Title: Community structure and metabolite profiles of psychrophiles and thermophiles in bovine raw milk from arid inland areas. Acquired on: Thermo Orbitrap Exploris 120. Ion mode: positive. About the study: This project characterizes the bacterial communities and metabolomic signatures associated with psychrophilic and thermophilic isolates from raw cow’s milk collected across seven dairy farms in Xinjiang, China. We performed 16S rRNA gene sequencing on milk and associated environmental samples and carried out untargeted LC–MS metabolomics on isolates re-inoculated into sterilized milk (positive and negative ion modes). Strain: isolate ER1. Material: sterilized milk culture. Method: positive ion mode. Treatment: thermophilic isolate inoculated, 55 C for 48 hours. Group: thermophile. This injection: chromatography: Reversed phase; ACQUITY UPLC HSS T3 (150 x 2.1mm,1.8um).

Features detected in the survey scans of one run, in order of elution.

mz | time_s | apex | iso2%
150.020 | 48 | 2.1e5 | -
279.988 | 48 | 2.0e5 | -
215.971 | 48 | 2.0e5 | -
343.123 | 48 | 1.7e5 | -
394.040 | 48 | 1.6e5 | -
258.006 | 48 | 1.5e5 | -
160.025 | 48 | 1.3e5 | -
111.968 | 48 | 1.3e5 | -
100.014 | 48 | 1.2e5 | -
244.079 | 48 | 1.1e5 | -
190.993 | 48 | 1.0e5 | -
143.050 | 48 | 9.4e4 | -
282.910 | 48 | 9.4e4 | -
206.046 | 48 | 9.2e4 | -
249.046 | 48 | 8.9e4 | -
335.095 | 48 | 8.3e4 | -
233.063 | 48 | 7.3e4 | -
363.114 | 48 | 7.3e4 | -
399.043 | 48 | 7.0e4 | -
483.028 | 48 | 6.2e4 | -
185.961 | 48 | 6.1e4 | -
217.960 | 48 | 5.5e4 | -
176.013 | 48 | 5.5e4 | -
170.081 | 48 | 5.2e4 | -
128.971 | 48 | 5.2e4 | -
227.983 | 48 | 4.6e4 | -
339.345 | 48 | 3.8e4 | -
139.018 | 48 | 3.7e4 | -
143.081 | 48 | 5.2e5 | -
173.092 | 48 | 4.8e5 | -
222.113 | 48 | 3.0e5 | -
775.135 | 48 | 3.0e5 | 55
116.071 | 48 | 2.5e5 | -
254.949 | 48 | 2.4e5 | -
465.208 | 48 | 2.1e5 | -
136.062 | 48 | 2.0e5 | -
774.127 | 48 | 1.5e5 | -
132.077 | 48 | 1.3e5 | -
765.180 | 48 | 1.1e5 | -
197.961 | 48 | 9.4e4 | -
